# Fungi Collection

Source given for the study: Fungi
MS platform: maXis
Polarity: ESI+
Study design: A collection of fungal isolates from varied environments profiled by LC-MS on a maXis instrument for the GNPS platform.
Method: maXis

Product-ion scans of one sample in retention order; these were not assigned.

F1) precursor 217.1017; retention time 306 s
m/z: 97.9916; Int: 11 / m/z: 98.9932; Int: 11 / m/z: 106.9985; Int: 25 / m/z: 116.0049; Int: 39 / m/z: 117.0023; Int: 11 / m/z: 136.9997; Int: 57 /
m/z: 137.9989; Int: 15 / m/z: 138.9985; Int: 11 / m/z: 146.0075; Int: 100 / m/z: 147.0063; Int: 23

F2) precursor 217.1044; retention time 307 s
m/z: 97.9938; Int: 24 / m/z: 106.9984; Int: 31 / m/z: 116.0029; Int: 35 / m/z: 136.9993; Int: 48 / m/z: 137.9966; Int: 11 / m/z: 138.9973; Int: 9 /
m/z: 146.0076; Int: 100 / m/z: 147.0046; Int: 18 / m/z: 176.0015; Int: 20 / m/z: 177.0013; Int: 9

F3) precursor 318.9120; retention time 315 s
m/z: 162.9727; Int: 100 / m/z: 164.9710; Int: 6 / m/z: 180.9838; Int: 28 / m/z: 198.9896; Int: 5 / m/z: 240.9857; Int: 36 / m/z: 242.9887; Int: 6 /
m/z: 258.9935; Int: 6

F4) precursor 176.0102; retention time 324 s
m/z: 97.9940; Int: 41 / m/z: 99.9884; Int: 6 / m/z: 106.9999; Int: 73 / m/z: 108.9968; Int: 6 / m/z: 116.0064; Int: 100 / m/z: 117.0022; Int: 7 /
m/z: 137.0015; Int: 53 / m/z: 138.0007; Int: 8 / m/z: 146.0084; Int: 62 / m/z: 147.0084; Int: 12

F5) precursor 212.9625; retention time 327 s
m/z: 97.9921; Int: 18 / m/z: 107.0015; Int: 47 / m/z: 107.9995; Int: 10 / m/z: 116.0064; Int: 52 / m/z: 137.0018; Int: 87 / m/z: 146.0086; Int: 100 /
m/z: 146.9988; Int: 6 / m/z: 147.8843; Int: 5 / m/z: 176.0095; Int: 24 / m/z: 185.9664; Int: 6

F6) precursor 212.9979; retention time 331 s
m/z: 97.9929; Int: 17 / m/z: 106.9970; Int: 32 / m/z: 116.0047; Int: 36 / m/z: 117.0005; Int: 11 / m/z: 137.0022; Int: 100 / m/z: 137.9988; Int: 11 /
m/z: 146.0072; Int: 90 / m/z: 147.0063; Int: 10 / m/z: 176.0099; Int: 26 / m/z: 177.0128; Int: 12

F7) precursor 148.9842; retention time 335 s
m/z: 108.0162; Int: 20 / m/z: 109.0040; Int: 18 / m/z: 117.0027; Int: 17 / m/z: 120.0752; Int: 20 / m/z: 124.9826; Int: 20 / m/z: 134.0963; Int: 45 /
m/z: 135.1044; Int: 100 / m/z: 138.0082; Int: 32 / m/z: 139.0046; Int: 21

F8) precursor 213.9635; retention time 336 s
m/z: 97.9934; Int: 10 / m/z: 106.9983; Int: 26 / m/z: 108.0001; Int: 7 / m/z: 116.0039; Int: 37 / m/z: 134.9682; Int: 5 / m/z: 136.9988; Int: 75 /
m/z: 137.9981; Int: 12 / m/z: 146.0059; Int: 100 / m/z: 147.0023; Int: 11 / m/z: 176.0060; Int: 17

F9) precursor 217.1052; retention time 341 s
m/z: 97.9938; Int: 21 / m/z: 106.9980; Int: 30 / m/z: 116.0044; Int: 32 / m/z: 137.0024; Int: 93 / m/z: 137.9995; Int: 35 / m/z: 146.0062; Int: 100 /
m/z: 147.0045; Int: 32 / m/z: 159.0037; Int: 20 / m/z: 176.0095; Int: 18 / m/z: 178.0006; Int: 18

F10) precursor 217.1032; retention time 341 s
m/z: 97.9894; Int: 22 / m/z: 106.9996; Int: 34 / m/z: 116.0043; Int: 30 / m/z: 117.0022; Int: 19 / m/z: 137.0001; Int: 100 / m/z: 137.9974; Int: 25 /
m/z: 146.0057; Int: 85 / m/z: 147.0037; Int: 22 / m/z: 176.0068; Int: 37 / m/z: 179.0054; Int: 12

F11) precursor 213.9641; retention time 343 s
m/z: 97.9934; Int: 23 / m/z: 106.9981; Int: 27 / m/z: 116.0042; Int: 46 / m/z: 125.0121; Int: 22 / m/z: 137.0006; Int: 85 / m/z: 138.0012; Int: 19 /
m/z: 146.0066; Int: 100 / m/z: 147.0044; Int: 22 / m/z: 176.0082; Int: 36 / m/z: 176.9992; Int: 17

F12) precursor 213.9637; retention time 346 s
m/z: 97.9914; Int: 33 / m/z: 106.9980; Int: 34 / m/z: 116.0047; Int: 53 / m/z: 125.0074; Int: 15 / m/z: 137.0008; Int: 100 / m/z: 138.0000; Int: 11 /
m/z: 146.0062; Int: 89 / m/z: 147.0055; Int: 15 / m/z: 176.0080; Int: 41 / m/z: 177.0117; Int: 9

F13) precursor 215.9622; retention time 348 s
m/z: 97.9936; Int: 15 / m/z: 106.9993; Int: 64 / m/z: 108.9913; Int: 13 / m/z: 116.0044; Int: 60 / m/z: 136.9993; Int: 100 / m/z: 137.9974; Int: 16 /
m/z: 146.0058; Int: 96 / m/z: 147.0065; Int: 27 / m/z: 176.0070; Int: 46 / m/z: 177.0051; Int: 15

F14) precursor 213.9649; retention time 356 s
m/z: 97.9938; Int: 18 / m/z: 106.9992; Int: 37 / m/z: 107.9912; Int: 7 / m/z: 116.0035; Int: 45 / m/z: 136.9996; Int: 100 / m/z: 138.0020; Int: 15 /
m/z: 146.0061; Int: 66 / m/z: 147.0053; Int: 16 / m/z: 176.0080; Int: 22 / m/z: 177.0079; Int: 7

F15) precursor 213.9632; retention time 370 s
m/z: 97.9931; Int: 17 / m/z: 106.9961; Int: 24 / m/z: 107.9978; Int: 10 / m/z: 116.0038; Int: 51 / m/z: 117.0023; Int: 10 / m/z: 125.0106; Int: 15 /
m/z: 136.9999; Int: 87 / m/z: 146.0063; Int: 100 / m/z: 147.0092; Int: 30 / m/z: 176.0090; Int: 42

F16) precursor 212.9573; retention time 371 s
m/z: 90.9829; Int: 8 / m/z: 97.9939; Int: 24 / m/z: 106.9995; Int: 60 / m/z: 116.0057; Int: 38 / m/z: 125.0078; Int: 11 / m/z: 137.0002; Int: 100 /
m/z: 138.0020; Int: 18 / m/z: 146.0049; Int: 79 / m/z: 147.0029; Int: 12 / m/z: 176.0081; Int: 43

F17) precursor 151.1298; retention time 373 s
m/z: 99.0084; Int: 16 / m/z: 101.0127; Int: 20 / m/z: 108.0138; Int: 16 / m/z: 114.0020; Int: 11 / m/z: 115.0542; Int: 12 / m/z: 123.0057; Int: 13 /
m/z: 134.0956; Int: 34 / m/z: 135.1029; Int: 100 / m/z: 136.1009; Int: 13 / m/z: 151.1298; Int: 30

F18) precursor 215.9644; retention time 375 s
m/z: 97.9929; Int: 26 / m/z: 106.9998; Int: 21 / m/z: 116.0051; Int: 38 / m/z: 117.0056; Int: 8 / m/z: 137.0000; Int: 99 / m/z: 137.9992; Int: 15 /
m/z: 138.9950; Int: 11 / m/z: 146.0064; Int: 100 / m/z: 147.0062; Int: 18 / m/z: 176.0080; Int: 18

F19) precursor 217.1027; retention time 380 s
m/z: 97.9940; Int: 23 / m/z: 106.9976; Int: 47 / m/z: 116.0059; Int: 59 / m/z: 118.0022; Int: 16 / m/z: 136.9997; Int: 81 / m/z: 137.9983; Int: 23 /
m/z: 146.0058; Int: 100 / m/z: 147.0050; Int: 45 / m/z: 176.0083; Int: 21 / m/z: 217.1051; Int: 13

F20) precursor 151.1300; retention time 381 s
m/z: 92.0032; Int: 11 / m/z: 108.0726; Int: 11 / m/z: 118.0632; Int: 11 / m/z: 120.0831; Int: 19 / m/z: 123.0051; Int: 12 / m/z: 132.0052; Int: 14 /
m/z: 134.0939; Int: 70 / m/z: 135.1031; Int: 100 / m/z: 138.0211; Int: 12

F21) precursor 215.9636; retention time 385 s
m/z: 97.9935; Int: 28 / m/z: 98.9912; Int: 8 / m/z: 106.9984; Int: 44 / m/z: 116.0010; Int: 42 / m/z: 117.0038; Int: 9 / m/z: 136.9999; Int: 95 /
m/z: 137.9981; Int: 17 / m/z: 146.0066; Int: 100 / m/z: 147.0061; Int: 31 / m/z: 176.0060; Int: 29

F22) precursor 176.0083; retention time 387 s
m/z: 97.9936; Int: 59 / m/z: 106.9997; Int: 71 / m/z: 107.9973; Int: 14 / m/z: 116.0045; Int: 100 / m/z: 117.0023; Int: 14 / m/z: 125.0086; Int: 11 /
m/z: 136.9999; Int: 94 / m/z: 137.9972; Int: 13 / m/z: 146.0070; Int: 89 / m/z: 147.0033; Int: 15

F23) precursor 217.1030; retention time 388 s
m/z: 106.9980; Int: 24 / m/z: 107.9990; Int: 12 / m/z: 116.0024; Int: 35 / m/z: 117.0018; Int: 16 / m/z: 137.0003; Int: 58 / m/z: 137.9899; Int: 25 /
m/z: 146.0075; Int: 100 / m/z: 147.0038; Int: 26 / m/z: 176.0083; Int: 18 / m/z: 177.0047; Int: 21

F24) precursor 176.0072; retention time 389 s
m/z: 97.9934; Int: 59 / m/z: 98.9950; Int: 10 / m/z: 106.9991; Int: 96 / m/z: 107.9939; Int: 12 / m/z: 116.0044; Int: 100 / m/z: 117.0030; Int: 13 /
m/z: 125.0097; Int: 14 / m/z: 136.9999; Int: 61 / m/z: 146.0059; Int: 66 / m/z: 147.0023; Int: 12

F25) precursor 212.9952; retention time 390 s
m/z: 97.9919; Int: 21 / m/z: 106.9997; Int: 55 / m/z: 116.0044; Int: 41 / m/z: 117.0061; Int: 17 / m/z: 124.9984; Int: 11 / m/z: 137.0001; Int: 100 /
m/z: 137.9981; Int: 12 / m/z: 146.0055; Int: 94 / m/z: 146.9991; Int: 7 / m/z: 176.0084; Int: 53

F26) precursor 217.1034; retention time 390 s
m/z: 97.9933; Int: 21 / m/z: 106.9994; Int: 24 / m/z: 116.0048; Int: 31 / m/z: 137.0007; Int: 77 / m/z: 137.9987; Int: 20 / m/z: 138.9955; Int: 14 /
m/z: 146.0066; Int: 100 / m/z: 147.0040; Int: 18 / m/z: 176.0097; Int: 30 / m/z: 177.0068; Int: 18

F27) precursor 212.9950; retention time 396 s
m/z: 97.9929; Int: 28 / m/z: 106.9977; Int: 21 / m/z: 108.0029; Int: 5 / m/z: 116.0029; Int: 36 / m/z: 125.0131; Int: 5 / m/z: 136.9990; Int: 47 /
m/z: 137.9991; Int: 11 / m/z: 146.0060; Int: 100 / m/z: 147.0058; Int: 12 / m/z: 176.0073; Int: 49

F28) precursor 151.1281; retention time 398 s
m/z: 99.0012; Int: 9 / m/z: 101.0185; Int: 18 / m/z: 108.0028; Int: 17 / m/z: 119.9936; Int: 11 / m/z: 120.0848; Int: 10 / m/z: 123.0092; Int: 11 /
m/z: 134.0923; Int: 50 / m/z: 135.1004; Int: 100 / m/z: 136.1103; Int: 25 / m/z: 138.0169; Int: 18

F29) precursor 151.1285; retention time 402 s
m/z: 108.0166; Int: 18 / m/z: 120.0746; Int: 13 / m/z: 134.0992; Int: 100 / m/z: 135.0997; Int: 97 / m/z: 136.1094; Int: 25 / m/z: 138.0247; Int: 15 /
m/z: 151.1252; Int: 75

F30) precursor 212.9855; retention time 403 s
m/z: 97.9939; Int: 12 / m/z: 98.9888; Int: 7 / m/z: 107.0010; Int: 24 / m/z: 116.0026; Int: 45 / m/z: 125.0087; Int: 7 / m/z: 137.0005; Int: 100 /
m/z: 146.0067; Int: 84 / m/z: 147.0033; Int: 10 / m/z: 162.9802; Int: 7 / m/z: 176.0023; Int: 44
